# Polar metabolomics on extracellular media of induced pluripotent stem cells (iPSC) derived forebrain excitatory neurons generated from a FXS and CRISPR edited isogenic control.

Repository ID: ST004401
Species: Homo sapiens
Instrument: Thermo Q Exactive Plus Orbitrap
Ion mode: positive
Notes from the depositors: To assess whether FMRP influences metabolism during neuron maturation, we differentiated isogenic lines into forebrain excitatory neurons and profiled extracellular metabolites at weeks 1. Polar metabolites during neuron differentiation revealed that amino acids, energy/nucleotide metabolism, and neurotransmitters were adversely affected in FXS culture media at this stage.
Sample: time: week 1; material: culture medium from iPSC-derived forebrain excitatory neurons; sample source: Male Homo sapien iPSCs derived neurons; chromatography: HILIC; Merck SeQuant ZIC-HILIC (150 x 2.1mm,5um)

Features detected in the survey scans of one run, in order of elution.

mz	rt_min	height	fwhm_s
200.201	14.34	2.7e4	26
158.137	14.34	1.9e4	12
188.107	14.36	2.6e4	15
373.321	14.36	2.3e4	31
187.108	14.36	2.3e4	44
79.022	14.36	2.0e4	13
104.071	14.39	3.3e5	9
75.103	14.39	2.9e4	20
213.148	14.39	1.7e4	22
111.056	14.41	2.2e5	113
118.082	14.41	7.8e4	49
194.940	14.41	3.3e4	119
274.057	14.41	2.6e4	52
118.069	14.41	2.2e4	23
123.007	14.41	2.1e4	19
117.960	14.41	2.1e4	29
185.117	14.41	1.9e4	12
398.265	14.44	2.8e4	90
162.076	14.44	2.5e4	51
140.070	14.44	2.4e4	99
194.129	14.44	2.0e4	15
126.103	14.44	1.9e4	12
220.040	14.44	1.7e4	15
135.077	14.46	2.7e4	29
113.060	14.46	2.5e4	60
166.975	14.46	1.9e4	29
165.071	14.46	1.8e4	6
260.925	14.46	1.6e4	15
196.170	14.46	1.6e4	12
199.041	14.49	2.7e4	16
94.046	14.49	2.5e4	87
156.150	14.49	1.8e4	12
120.091	14.51	3.9e4	15
283.165	14.51	2.7e4	70
240.108	14.51	2.0e4	7
120.081	14.53	2.6e5	17
181.097	14.53	2.2e4	19
228.150	14.53	1.8e4	15
83.061	14.56	2.7e5	19
134.081	14.56	2.4e4	45
163.033	14.56	2.2e4	23
145.108	14.58	3.8e4	120
275.091	14.58	3.1e4	35
118.099	14.58	2.0e4	13
374.903	14.58	1.9e4	9
220.925	14.58	1.9e4	32
200.165	14.58	1.8e4	20
70.066	14.61	2.8e5	122
83.050	14.61	2.5e4	38
116.127	14.61	1.8e4	13
131.086	14.63	4.5e5	19
291.068	14.63	2.5e4	97
212.986	14.63	2.3e4	36
184.133	14.63	2.1e4	30
97.085	14.63	2.1e4	29
405.200	14.63	2.0e4	13
212.105	14.68	3.4e4	7
162.076	14.68	2.6e4	71
130.050	14.68	2.4e4	38
370.233	14.68	2.1e4	25
107.049	14.70	2.8e4	70
196.133	14.70	2.5e4	10
282.933	14.70	2.4e4	19
148.087	14.70	2.2e4	29
118.069	14.70	1.9e4	10
229.236	14.70	1.7e4	19
192.102	14.73	3.7e4	26
103.055	14.73	3.2e4	99
138.103	14.73	2.4e4	13
212.165	14.73	2.0e4	19
137.107	14.73	2.0e4	29
146.980	14.75	2.4e5	71
124.041	14.75	1.5e5	20
154.097	14.75	2.4e4	33
221.932	14.75	2.0e4	23
237.909	14.75	1.9e4	13
79.022	14.75	1.7e4	10
189.123	14.78	2.5e4	77
186.149	14.78	2.4e4	17
195.138	14.78	2.3e4	36
176.092	14.78	2.1e4	38
167.082	14.80	2.0e4	41
259.891	14.82	2.5e4	22
178.086	14.82	2.2e4	15
223.119	14.82	2.0e4	15
195.113	14.82	1.9e4	10
215.094	14.85	2.5e4	32
129.074	14.85	1.9e4	12
218.949	14.85	1.9e4	10
185.128	14.85	1.9e4	32
120.081	14.87	2.6e5	65
120.091	14.87	4.2e4	28
173.129	14.87	2.8e4	94
85.051	14.87	2.7e4	62
143.011	14.87	2.3e4	51
83.050	14.87	2.3e4	13
174.112	14.87	2.0e4	38
188.107	14.87	1.9e4	13
216.123	14.90	2.2e4	13
97.065	14.90	2.2e4	17
196.133	14.90	2.1e4	16
190.134	14.92	2.2e4	26
118.082	14.95	7.0e4	35
238.180	14.95	2.9e4	112
314.269	14.95	2.4e4	25
140.972	14.95	2.4e4	33
146.092	14.97	2.2e4	15
177.127	14.97	2.1e4	22
154.053	14.97	2.0e4	10
116.127	14.97	1.8e4	13
135.077	14.97	1.8e4	19
123.081	14.99	2.8e4	77
102.067	14.99	1.9e4	7
227.200	14.99	1.9e4	17
162.907	15.02	3.0e4	96
117.139	15.02	2.8e4	110
209.129	15.02	2.6e4	91
283.165	15.02	2.4e4	23
238.943	15.02	2.1e4	12
115.054	15.02	2.1e4	16
212.106	15.04	4.2e4	25
154.097	15.04	2.5e4	19
212.033	15.04	2.4e4	20
242.879	15.04	2.2e4	7
285.200	15.04	2.1e4	23
170.081	15.07	2.8e4	83
165.071	15.07	2.0e4	15
170.093	15.07	1.6e4	16
75.103	15.09	2.8e4	58
138.103	15.09	2.5e4	17
105.074	15.09	2.2e4	29
173.992	15.09	2.0e4	36
88.073	15.12	2.9e4	36
221.932	15.12	2.5e4	26
241.216	15.12	2.1e4	30
219.983	15.12	2.0e4	25
275.091	15.14	3.0e4	68
187.144	15.14	1.7e4	20
215.094	15.16	2.6e4	13
123.092	15.16	2.5e4	55
374.903	15.16	2.3e4	17
218.949	15.16	2.1e4	13
373.321	15.16	2.0e4	15
243.913	15.16	1.9e4	10
197.017	15.19	2.7e4	68
154.948	15.19	2.4e4	41
251.200	15.19	2.1e4	19
74.118	15.21	2.6e4	46
220.925	15.21	1.9e4	22
76.104	15.21	1.8e4	6
176.107	15.21	1.6e4	13
223.119	15.24	2.7e4	10
116.962	15.24	1.9e4	15
125.986	15.24	1.9e4	32
106.053	15.24	1.9e4	19
118.082	15.26	6.6e4	32
212.084	15.26	4.3e4	115
240.170	15.26	1.9e4	9
87.045	15.28	2.7e4	81
227.103	15.28	2.2e4	38
238.943	15.28	2.1e4	9
290.269	15.28	1.8e4	17
224.881	15.31	2.2e4	29
140.986	15.31	2.1e4	10
153.066	15.31	2.1e4	22
186.185	15.31	2.0e4	10
164.115	15.31	1.9e4	22
129.070	15.31	1.7e4	17
297.960	15.33	2.4e4	65
184.133	15.36	2.3e4	23
134.081	15.36	2.2e4	23
206.025	15.36	1.8e4	39
216.123	15.36	1.5e4	13
141.051	15.38	2.3e5	84
209.154	15.38	2.2e4	23
209.165	15.38	2.1e4	26
199.170	15.41	2.1e4	29
130.933	15.41	2.1e4	22
139.075	15.41	1.8e4	7
126.128	15.41	1.5e4	9
104.071	15.43	3.3e5	39
120.091	15.43	5.6e4	30
195.138	15.43	3.2e4	9
238.144	15.43	2.7e4	33
143.011	15.43	1.8e4	6
162.091	15.43	1.8e4	12
163.033	15.43	1.7e4	15
146.137	15.45	2.6e4	30
285.200	15.45	2.5e4	28
188.107	15.45	2.3e4	22
133.086	15.45	2.2e4	13
182.081	15.45	1.7e4	9
147.065	15.48	3.3e4	90
222.966	15.48	3.2e4	118
183.102	15.48	2.4e4	38
200.128	15.48	2.0e4	26
144.982	15.50	3.5e5	26
212.986	15.50	2.5e4	17
181.122	15.50	2.5e4	49
230.175	15.50	2.2e4	22
234.149	15.50	2.1e4	28
222.921	15.50	1.8e4	12
83.050	15.53	2.5e4	30
274.057	15.53	2.4e4	22
167.082	15.53	2.0e4	16
251.200	15.53	1.7e4	9
200.165	15.55	2.5e4	17
147.068	15.55	2.2e4	15
285.181	15.55	2.1e4	16
370.233	15.55	1.8e4	20
213.148	15.55	1.8e4	15
185.128	15.57	2.3e4	33
235.080	15.57	2.1e4	10
130.032	15.60	2.1e4	7
118.083	15.62	7.6e4	22
182.118	15.62	2.3e4	12
304.937	15.62	1.8e4	10
74.103	15.65	3.4e4	29
196.133	15.65	2.5e4	36
218.949	15.65	2.4e4	17
314.269	15.65	2.2e4	32
210.149	15.65	1.8e4	17
373.321	15.67	2.5e4	23
168.123	15.67	2.5e4	15
235.181	15.67	2.3e4	19
153.066	15.67	2.1e4	12
158.137	15.67	1.8e4	15
137.107	15.67	1.8e4	12
196.170	15.67	1.6e4	13
148.087	15.70	2.7e4	33
97.065	15.70	2.6e4	25
200.128	15.70	2.4e4	20
143.011	15.70	2.3e4	12
758.222	15.70	2.3e4	9
203.107	15.70	2.2e4	26
118.074	15.70	1.9e4	13
154.053	15.70	1.7e4	10
291.068	15.72	2.2e4	29
129.070	15.72	2.1e4	9
221.017	15.72	2.1e4	35
170.093	15.72	1.5e4	17
212.083	15.74	4.3e4	12
135.077	15.74	2.5e4	26
224.881	15.74	2.1e4	17
212.986	15.77	2.2e4	13
185.117	15.77	2.1e4	12
278.202	15.77	1.9e4	19
237.909	15.77	1.6e4	7
212.105	15.79	4.0e4	9
116.127	15.79	2.4e4	26
374.903	15.82	2.1e4	32
133.086	15.82	1.9e4	13
118.082	15.84	7.1e4	48
118.099	15.84	3.1e4	15
116.962	15.84	2.3e4	19
238.943	15.84	2.2e4	9
120.056	15.84	1.9e4	32
126.128	15.87	2.3e4	15
212.033	15.87	2.2e4	28
184.170	15.87	2.1e4	9
147.055	15.87	1.8e4	7
203.184	15.89	2.6e4	99
282.933	15.89	2.4e4	25
165.071	15.89	2.1e4	29
129.070	15.89	1.9e4	12
140.986	15.91	2.9e4	36
125.986	15.91	2.4e4	41
242.879	15.91	2.2e4	33
219.983	15.91	2.1e4	38
163.098	15.91	2.0e4	16
119.093	15.91	1.7e4	12
228.123	15.91	1.7e4	16
121.065	15.91	1.7e4	16
70.066	15.94	2.7e5	30
74.117	15.94	2.9e4	39
126.103	15.94	2.8e4	22
140.070	15.94	2.8e4	17
103.055	15.94	2.5e4	33
113.060	15.94	2.4e4	48
221.932	15.94	2.4e4	10
164.120	15.94	2.1e4	16
146.137	15.94	2.0e4	22
290.269	15.94	1.9e4	22
173.992	15.96	2.1e4	19
220.170	15.96	2.0e4	13
212.105	15.99	3.6e4	10
94.046	15.99	2.5e4	16
238.180	15.99	2.4e4	12
227.200	15.99	2.2e4	23
137.082	15.99	2.2e4	55
304.937	15.99	2.2e4	20
148.087	16.01	2.7e4	23
278.202	16.01	2.0e4	25
118.082	16.03	7.0e4	22
120.090	16.03	3.9e4	7
85.051	16.03	2.2e4	48
243.913	16.08	2.4e4	12
123.092	16.08	1.8e4	6
162.091	16.08	1.7e4	16
104.071	16.11	3.3e5	10
212.105	16.11	4.4e4	17
297.242	16.11	2.1e4	35
187.108	16.13	2.5e4	46
196.170	16.13	2.0e4	13
74.103	16.16	3.3e4	25
153.066	16.16	2.5e4	20
126.103	16.16	2.3e4	13
157.080	16.16	2.1e4	32
275.175	16.16	2.0e4	10
145.076	16.18	2.0e4	7
187.144	16.18	1.7e4	9
174.113	16.20	2.5e4	42
165.071	16.20	2.0e4	7
238.943	16.20	2.0e4	20
97.085	16.20	1.9e4	19
181.122	16.20	1.7e4	7
83.050	16.23	2.4e4	30
314.269	16.23	2.3e4	26
130.050	16.25	2.7e4	17
134.081	16.25	2.4e4	19
176.092	16.25	2.2e4	12
203.107	16.25	2.1e4	13
216.123	16.28	2.3e4	12
212.986	16.30	2.4e4	12
211.144	16.33	1.6e4	10
141.091	16.35	1.9e4	10
221.931	16.35	1.9e4	16
212.105	16.37	3.6e4	7
235.180	16.40	2.4e4	20
